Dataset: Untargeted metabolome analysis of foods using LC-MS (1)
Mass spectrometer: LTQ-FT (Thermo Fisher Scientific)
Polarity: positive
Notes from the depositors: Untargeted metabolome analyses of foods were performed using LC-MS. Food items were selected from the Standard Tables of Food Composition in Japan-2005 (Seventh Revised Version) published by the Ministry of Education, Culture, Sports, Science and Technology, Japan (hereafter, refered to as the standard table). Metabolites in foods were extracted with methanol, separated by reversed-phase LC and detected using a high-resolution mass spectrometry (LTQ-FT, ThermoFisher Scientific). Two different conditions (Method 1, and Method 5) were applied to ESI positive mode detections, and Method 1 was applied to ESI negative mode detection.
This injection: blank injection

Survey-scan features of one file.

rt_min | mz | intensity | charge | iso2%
61.02 | 502.199 | 2.9e3 | - | -
61.02 | 460.350 | 2.8e3 | - | -
61.05 | 552.421 | 4.0e3 | - | -
61.05 | 502.204 | 2.6e3 | - | -
61.08 | 690.523 | 6.1e3 | - | -
61.12 | 396.259 | 2.5e3 | - | -
61.15 | 198.185 | 2.9e3 | - | -
61.15 | 364.269 | 2.6e3 | - | -
61.21 | 690.546 | 4.6e3 | - | -
61.21 | 424.955 | 2.5e3 | - | -
61.25 | 613.819 | 5.2e3 | - | -
61.25 | 552.438 | 3.5e3 | - | -
61.25 | 394.604 | 2.6e3 | - | -
61.28 | 360.238 | 3.7e3 | - | -
61.28 | 424.949 | 3.3e3 | - | -
61.28 | 396.259 | 2.8e3 | - | -
61.32 | 789.171 | 4.8e3 | - | -
61.32 | 920.693 | 2.7e3 | - | -
61.32 | 325.210 | 2.6e3 | - | -
61.32 | 1104.816 | 2.6e3 | - | -
61.35 | 1381.001 | 3.6e3 | - | -
61.35 | 392.264 | 3.0e3 | - | -
61.38 | 392.287 | 3.6e3 | - | -
61.38 | 364.269 | 2.8e3 | - | -
61.38 | 460.354 | 2.6e3 | - | -
61.45 | 392.227 | 2.7e3 | - | -
61.52 | 789.154 | 4.5e3 | - | -
61.52 | 552.411 | 3.7e3 | - | -
61.52 | 424.933 | 3.5e3 | - | -
61.52 | 394.583 | 3.1e3 | - | -
61.55 | 198.185 | 2.6e3 | - | -
61.69 | 552.437 | 3.0e3 | - | -
61.72 | 690.558 | 3.5e3 | - | -
61.72 | 613.831 | 3.5e3 | - | -
61.72 | 789.187 | 3.2e3 | - | -
61.79 | 343.266 | 2.6e3 | - | -
61.86 | 357.245 | 2.8e3 | - | -
61.86 | 502.214 | 2.7e3 | - | -
61.89 | 986.362 | 2.9e3 | - | -
61.93 | 552.409 | 4.7e3 | - | -
61.93 | 392.287 | 3.7e3 | - | -
61.96 | 986.193 | 3.2e3 | - | -
62.03 | 789.160 | 5.3e3 | - | -
62.03 | 552.427 | 4.2e3 | - | -
62.07 | 394.590 | 3.5e3 | - | -
62.07 | 424.942 | 3.5e3 | - | -
62.07 | 502.205 | 2.7e3 | - | -
62.07 | 460.356 | 2.7e3 | - | -
62.07 | 343.266 | 2.6e3 | - | -
62.10 | 1104.806 | 2.8e3 | - | -
62.10 | 1075.940 | 2.7e3 | - | -
62.10 | 920.692 | 2.6e3 | - | -
62.14 | 690.493 | 5.9e3 | - | -
62.14 | 613.773 | 5.7e3 | - | -
62.17 | 249.206 | 3.0e3 | - | -
62.21 | 396.259 | 3.4e3 | 1 | -
62.28 | 552.416 | 4.2e3 | - | -
62.31 | 198.185 | 3.1e3 | - | -
62.31 | 343.266 | 2.6e3 | - | -
62.31 | 422.256 | 2.6e3 | - | -
62.31 | 502.200 | 2.5e3 | - | -
62.34 | 482.099 | 2.8e3 | - | -
62.37 | 789.174 | 5.0e3 | - | -
62.37 | 394.590 | 3.9e3 | - | -
62.40 | 552.440 | 4.1e3 | - | -
62.40 | 394.598 | 3.4e3 | - | -
62.40 | 424.954 | 2.8e3 | - | -
62.40 | 518.088 | 2.7e3 | - | -
62.43 | 360.238 | 3.2e3 | - | -
62.43 | 199.987 | 2.8e3 | - | -
62.46 | 424.959 | 2.9e3 | - | -
62.46 | 613.836 | 2.8e3 | - | -
62.46 | 1104.850 | 2.5e3 | - | -
62.50 | 357.245 | 2.9e3 | - | -
62.50 | 325.210 | 2.5e3 | - | -
62.53 | 341.250 | 2.8e3 | - | -
62.53 | 426.287 | 2.7e3 | - | -
62.59 | 392.287 | 3.6e3 | - | -
62.59 | 394.584 | 3.6e3 | - | -
62.59 | 343.266 | 2.7e3 | - | -
62.62 | 460.349 | 3.2e3 | - | -
62.62 | 502.199 | 2.8e3 | - | -
62.65 | 613.827 | 2.5e3 | - | -
62.68 | 244.189 | 3.4e3 | - | -
62.72 | 613.800 | 5.8e3 | - | -
62.72 | 392.287 | 3.7e3 | - | -
62.75 | 424.951 | 3.5e3 | - | -
62.75 | 424.945 | 3.1e3 | - | -
62.75 | 394.593 | 2.8e3 | - | -
62.78 | 325.210 | 2.7e3 | - | -
62.78 | 426.288 | 2.6e3 | - | -
62.82 | 392.264 | 3.1e3 | - | -
62.85 | 552.420 | 4.9e3 | - | -
62.85 | 394.585 | 4.3e3 | - | -
62.85 | 1380.985 | 3.7e3 | - | -
62.85 | 343.266 | 2.5e3 | - | -
62.94 | 343.266 | 2.5e3 | - | -
62.98 | 552.436 | 5.1e3 | - | -
62.98 | 357.245 | 3.2e3 | - | -
62.98 | 502.216 | 2.9e3 | - | -
62.98 | 334.186 | 2.5e3 | - | -
63.04 | 364.269 | 3.2e3 | - | -
63.04 | 392.287 | 2.8e3 | - | -
63.04 | 1075.848 | 2.5e3 | - | -
63.11 | 360.238 | 3.2e3 | 1 | -
63.17 | 440.267 | 4.6e3 | - | -
63.20 | 341.250 | 2.5e3 | - | -
63.23 | 1380.958 | 3.7e3 | - | -
63.23 | 426.288 | 2.7e3 | - | -
63.27 | 552.409 | 4.3e3 | - | -
63.27 | 392.287 | 3.5e3 | - | -
63.27 | 424.933 | 3.3e3 | - | -
63.27 | 360.238 | 3.0e3 | - | -
63.30 | 789.142 | 5.2e3 | - | -
63.30 | 394.578 | 3.2e3 | - | -
63.33 | 552.394 | 4.4e3 | - | -
63.33 | 394.572 | 3.6e3 | - | -
63.33 | 502.179 | 2.6e3 | - | -
63.36 | 396.259 | 4.5e3 | - | -
63.36 | 424.923 | 3.9e3 | - | -
63.46 | 552.396 | 4.1e3 | - | -
63.49 | 392.264 | 3.4e3 | - | -
63.49 | 341.250 | 3.2e3 | - | -
63.49 | 460.348 | 2.6e3 | - | -
63.52 | 394.583 | 3.3e3 | - | -
63.52 | 502.193 | 2.6e3 | - | -
63.59 | 343.266 | 3.5e3 | - | -
63.65 | 440.267 | 4.2e3 | - | -
63.68 | 552.429 | 5.1e3 | - | -
63.68 | 424.947 | 4.7e3 | - | -
63.68 | 396.259 | 3.6e3 | - | -
63.68 | 502.209 | 3.0e3 | - | -
63.74 | 249.206 | 3.2e3 | - | -
63.77 | 424.937 | 3.4e3 | - | -
63.77 | 364.269 | 3.1e3 | - | -
63.77 | 920.668 | 2.9e3 | - | -
63.84 | 440.267 | 3.1e3 | 1 | -
63.87 | 394.567 | 3.8e3 | - | -
63.87 | 502.172 | 2.5e3 | - | -
63.90 | 613.758 | 5.8e3 | - | -
63.94 | 613.769 | 6.0e3 | - | -
63.94 | 396.259 | 3.6e3 | - | -
63.94 | 1380.922 | 3.3e3 | - | -
63.94 | 341.250 | 3.0e3 | - | -
63.94 | 1104.753 | 2.5e3 | - | -
63.97 | 552.403 | 4.5e3 | - | -
63.97 | 392.287 | 3.6e3 | - | -
63.97 | 392.264 | 3.6e3 | - | -
63.97 | 394.577 | 3.6e3 | - | -
63.97 | 359.261 | 2.8e3 | - | -
64.00 | 552.396 | 4.3e3 | - | -
64.00 | 394.572 | 3.3e3 | - | -
64.00 | 424.924 | 3.0e3 | - | -
64.00 | 460.333 | 2.7e3 | - | -
64.03 | 355.230 | 2.9e3 | - | -
64.10 | 364.269 | 2.9e3 | - | -
64.16 | 341.250 | 2.8e3 | - | -
64.19 | 613.806 | 5.6e3 | - | -
64.19 | 424.945 | 3.1e3 | - | -
64.22 | 424.930 | 3.6e3 | - | -
64.22 | 460.338 | 3.1e3 | - | -
64.22 | 502.187 | 2.6e3 | - | -
64.25 | 552.416 | 5.0e3 | - | -
64.25 | 440.267 | 3.7e3 | - | -
64.25 | 1380.982 | 3.4e3 | - | -
64.28 | 343.266 | 3.9e3 | - | -
64.28 | 394.575 | 3.9e3 | - | -
64.28 | 424.923 | 3.4e3 | - | -
64.28 | 1380.950 | 3.4e3 | - | -
64.31 | 460.348 | 2.7e3 | - | -
64.35 | 613.770 | 5.0e3 | - | -
64.35 | 552.394 | 3.4e3 | - | -
64.38 | 249.206 | 3.1e3 | - | -
64.41 | 424.937 | 3.5e3 | - | -
64.41 | 920.674 | 3.0e3 | - | -
64.44 | 396.259 | 3.4e3 | - | -
64.44 | 392.287 | 3.2e3 | - | -
64.51 | 440.267 | 4.0e3 | - | -
64.60 | 789.137 | 4.5e3 | - | -
64.60 | 360.238 | 3.2e3 | - | -
64.60 | 424.930 | 3.0e3 | - | -
64.64 | 394.578 | 4.0e3 | - | -
64.64 | 422.256 | 3.1e3 | - | -
64.64 | 346.258 | 2.8e3 | - | -
64.64 | 1104.772 | 2.6e3 | - | -
64.67 | 343.266 | 3.5e3 | - | -
64.71 | 552.405 | 4.6e3 | - | -
64.71 | 311.221 | 2.5e3 | - | -
64.74 | 364.269 | 3.1e3 | - | -
64.74 | 426.288 | 2.7e3 | - | -
64.78 | 789.153 | 5.0e3 | - | -
64.78 | 355.230 | 2.6e3 | - | -
64.81 | 1104.793 | 2.5e3 | - | -
64.87 | 789.189 | 5.2e3 | - | -
64.87 | 392.287 | 3.1e3 | - | -
64.87 | 502.216 | 3.1e3 | - | -
64.87 | 341.250 | 2.9e3 | - | -
64.87 | 390.267 | 2.8e3 | - | -
64.90 | 1380.974 | 3.4e3 | - | -
64.90 | 920.682 | 3.0e3 | - | -
64.90 | 502.198 | 2.7e3 | - | -
64.94 | 552.434 | 5.0e3 | - | -
64.94 | 460.364 | 2.9e3 | - | -
64.97 | 424.951 | 3.7e3 | - | -
64.97 | 343.266 | 3.6e3 | - | -
64.97 | 920.697 | 3.1e3 | - | -
65.03 | 392.287 | 3.1e3 | - | -
65.03 | 364.269 | 3.1e3 | - | -
65.07 | 789.174 | 5.0e3 | - | -
65.07 | 304.284 | 2.6e3 | - | -
65.07 | 1104.826 | 2.5e3 | - | -
65.13 | 392.287 | 3.1e3 | - | -
65.16 | 789.145 | 5.0e3 | - | -
65.16 | 552.406 | 4.6e3 | - | -
65.16 | 394.585 | 3.8e3 | - | -
65.16 | 322.186 | 3.7e3 | - | -
65.16 | 1380.972 | 3.3e3 | - | -
65.16 | 424.935 | 3.1e3 | - | -
65.20 | 690.500 | 6.0e3 | - | -
65.20 | 613.781 | 5.4e3 | - | -
65.20 | 424.929 | 2.6e3 | - | -
65.27 | 408.277 | 3.8e3 | - | -
65.27 | 373.240 | 3.6e3 | - | -
65.30 | 552.417 | 4.2e3 | - | -
65.30 | 424.938 | 3.6e3 | - | -
65.33 | 422.256 | 2.7e3 | - | -
65.37 | 789.160 | 5.0e3 | - | -
65.40 | 426.288 | 3.0e3 | - | -
65.40 | 249.206 | 2.9e3 | - | -
65.43 | 552.435 | 4.7e3 | - | -
65.43 | 394.599 | 3.4e3 | - | -
65.43 | 424.952 | 3.3e3 | - | -
65.43 | 460.365 | 2.5e3 | - | -
65.47 | 440.267 | 3.6e3 | - | -
65.47 | 355.230 | 3.0e3 | - | -
65.50 | 364.269 | 4.0e3 | - | -
65.50 | 424.944 | 3.8e3 | - | -
65.50 | 460.358 | 3.1e3 | - | -
65.50 | 373.240 | 2.8e3 | - | -
65.54 | 1381.021 | 3.3e3 | - | -
65.57 | 396.259 | 3.1e3 | - | -
65.57 | 426.288 | 3.0e3 | - | -
65.57 | 311.221 | 2.5e3 | - | -
65.60 | 552.424 | 5.0e3 | - | -
65.60 | 394.594 | 4.1e3 | - | -
65.60 | 424.947 | 3.9e3 | - | -
65.63 | 322.186 | 4.3e3 | - | -
65.67 | 355.230 | 2.8e3 | - | -
65.70 | 789.148 | 5.0e3 | - | -
65.70 | 424.938 | 3.7e3 | - | -
65.70 | 394.587 | 3.4e3 | - | -
65.70 | 502.194 | 2.5e3 | - | -
65.73 | 552.409 | 4.7e3 | - | -
65.73 | 297.242 | 2.8e3 | - | -
65.76 | 360.238 | 3.5e3 | - | -
65.76 | 394.298 | 2.6e3 | - | -
65.80 | 357.245 | 4.5e3 | - | -
65.80 | 396.259 | 3.8e3 | - | -
65.83 | 502.217 | 2.7e3 | - | -
65.83 | 198.185 | 2.5e3 | - | -
65.87 | 613.808 | 3.3e3 | - | -
65.87 | 394.589 | 3.2e3 | - | -
65.93 | 394.601 | 3.8e3 | - | -
65.97 | 789.183 | 4.7e3 | - | -
65.97 | 1381.025 | 3.5e3 | - | -
65.97 | 249.206 | 3.2e3 | - | -
65.97 | 460.365 | 3.0e3 | - | -
65.97 | 920.709 | 2.8e3 | - | -
66.03 | 690.523 | 5.3e3 | - | -
66.03 | 346.258 | 2.9e3 | - | -
66.06 | 304.284 | 4.2e3 | - | -
66.06 | 552.428 | 4.1e3 | - | -
66.06 | 1104.828 | 2.6e3 | - | -
66.10 | 355.229 | 4.1e3 | - | -
66.10 | 343.266 | 4.0e3 | - | -
66.13 | 440.267 | 3.8e3 | - | -
66.13 | 373.240 | 2.9e3 | - | -
66.20 | 359.261 | 3.3e3 | 1 | -
66.23 | 613.829 | 5.8e3 | - | -
66.23 | 789.196 | 4.6e3 | - | -
66.23 | 1104.855 | 2.6e3 | - | -
66.26 | 426.288 | 3.5e3 | 1 | -
66.29 | 390.267 | 3.3e3 | 1 | -
66.29 | 690.517 | 3.3e3 | - | -
66.32 | 357.245 | 4.8e3 | - | -
66.32 | 346.258 | 3.0e3 | - | -
66.32 | 266.232 | 2.5e3 | - | -
66.35 | 789.173 | 5.4e3 | - | -
66.35 | 394.596 | 4.7e3 | - | -
66.35 | 460.358 | 3.1e3 | - | -
66.35 | 1104.828 | 2.8e3 | - | -
66.35 | 502.207 | 2.7e3 | - | -
66.35 | 920.696 | 2.7e3 | - | -
66.38 | 1381.016 | 3.7e3 | - | -
66.41 | 613.789 | 5.2e3 | - | -
66.41 | 424.934 | 2.5e3 | - | -
66.44 | 789.154 | 4.4e3 | - | -
66.44 | 552.416 | 4.3e3 | - | -
66.44 | 360.238 | 3.5e3 | - | -
66.44 | 394.586 | 3.1e3 | - | -
66.44 | 355.230 | 3.1e3 | 1 | -
66.44 | 325.210 | 2.5e3 | - | -
66.50 | 408.277 | 4.5e3 | - | -
66.50 | 424.950 | 3.0e3 | - | -
66.50 | 396.259 | 2.8e3 | - | -
66.52 | 311.221 | 3.4e3 | - | -
66.52 | 373.240 | 2.9e3 | - | -
66.55 | 460.361 | 2.5e3 | - | -
66.55 | 376.287 | 2.4e3 | - | -
66.58 | 552.427 | 4.6e3 | - | -
66.64 | 392.264 | 3.7e3 | - | -
66.64 | 424.957 | 3.2e3 | - | -
66.64 | 392.287 | 3.0e3 | - | -
66.67 | 394.603 | 3.2e3 | - | -
66.69 | 396.259 | 2.9e3 | - | -
66.72 | 552.428 | 3.9e3 | - | -
66.72 | 502.210 | 2.7e3 | - | -
66.75 | 440.267 | 4.2e3 | - | -
66.78 | 613.824 | 4.8e3 | - | -
66.78 | 327.271 | 2.5e3 | - | -
66.84 | 552.416 | 5.1e3 | - | -
66.87 | 249.206 | 3.3e3 | - | -
66.90 | 613.836 | 6.0e3 | - | -
66.90 | 355.230 | 4.2e3 | - | -
66.90 | 552.454 | 3.7e3 | - | -
66.90 | 424.968 | 3.2e3 | - | -
66.93 | 394.606 | 3.5e3 | - | -
66.93 | 360.238 | 3.3e3 | - | -
66.93 | 392.287 | 3.1e3 | - | -
66.93 | 422.256 | 2.9e3 | - | -
66.93 | 311.221 | 2.5e3 | - | -
66.96 | 552.441 | 4.4e3 | - | -
66.99 | 364.269 | 3.7e3 | - | -
66.99 | 552.432 | 3.4e3 | - | -
66.99 | 394.600 | 2.8e3 | - | -
66.99 | 380.228 | 2.7e3 | - | -
66.99 | 325.210 | 2.5e3 | - | -
67.02 | 460.369 | 2.9e3 | - | -
67.07 | 426.288 | 3.8e3 | - | -
67.07 | 424.946 | 3.7e3 | - | -
67.07 | 392.287 | 3.3e3 | - | -
67.10 | 341.250 | 4.0e3 | - | -
67.13 | 325.200 | 2.9e3 | - | -
67.16 | 789.148 | 5.0e3 | - | -
67.16 | 327.271 | 2.5e3 | - | -
67.19 | 373.240 | 3.3e3 | - | -
67.19 | 394.581 | 2.8e3 | - | -
67.19 | 422.256 | 2.7e3 | - | -
67.22 | 552.406 | 4.3e3 | - | -
67.22 | 424.928 | 3.0e3 | - | -
67.22 | 394.576 | 2.9e3 | - | -
67.22 | 396.259 | 2.6e3 | - | -
67.28 | 357.245 | 5.2e3 | - | -
67.28 | 359.261 | 3.1e3 | 1 | -
67.34 | 311.221 | 2.6e3 | - | -
67.34 | 552.430 | 2.6e3 | - | -
67.36 | 394.243 | 2.7e3 | - | -
67.36 | 396.259 | 2.6e3 | - | -
67.39 | 249.206 | 3.0e3 | - | -
67.48 | 690.496 | 5.2e3 | - | -
67.48 | 613.771 | 4.6e3 | - | -
67.48 | 552.395 | 3.1e3 | - | -
67.48 | 346.258 | 2.9e3 | - | -
67.48 | 394.574 | 2.9e3 | - | -
67.54 | 789.151 | 4.6e3 | - | -
67.54 | 552.413 | 4.0e3 | - | -
67.54 | 920.665 | 2.7e3 | - | -
67.57 | 424.938 | 3.3e3 | - | -
67.57 | 360.238 | 3.3e3 | - | -
67.57 | 311.221 | 2.9e3 | - | -
67.57 | 297.242 | 2.9e3 | - | -
67.57 | 460.348 | 2.7e3 | - | -
67.60 | 613.777 | 3.2e3 | - | -
67.63 | 396.259 | 2.7e3 | - | -
67.66 | 552.421 | 4.9e3 | - | -
67.69 | 343.266 | 4.0e3 | - | -
67.69 | 422.295 | 2.6e3 | - | -
67.71 | 789.175 | 4.5e3 | - | -
67.71 | 613.822 | 3.8e3 | - | -
67.71 | 394.595 | 3.5e3 | - | -
67.71 | 424.955 | 2.7e3 | - | -
67.71 | 552.439 | 2.5e3 | - | -
67.74 | 789.164 | 5.1e3 | - | -
67.74 | 1380.997 | 3.7e3 | - | -
67.74 | 346.258 | 2.7e3 | - | -
67.77 | 613.812 | 5.9e3 | - | -
67.80 | 424.942 | 4.0e3 | - | -
67.83 | 394.591 | 3.7e3 | - | -
67.83 | 373.240 | 3.4e3 | - | -
67.86 | 198.185 | 2.8e3 | - | -
67.89 | 364.269 | 4.1e3 | - | -
67.89 | 460.354 | 3.5e3 | - | -
67.92 | 357.245 | 4.1e3 | - | -
67.92 | 392.287 | 3.4e3 | - | -
67.95 | 390.267 | 3.8e3 | - | -
67.97 | 355.230 | 4.4e3 | - | -
67.97 | 424.946 | 3.5e3 | - | -
68.01 | 422.293 | 3.0e3 | 1 | -
68.01 | 404.282 | 2.6e3 | - | -
68.04 | 394.583 | 4.0e3 | - | -
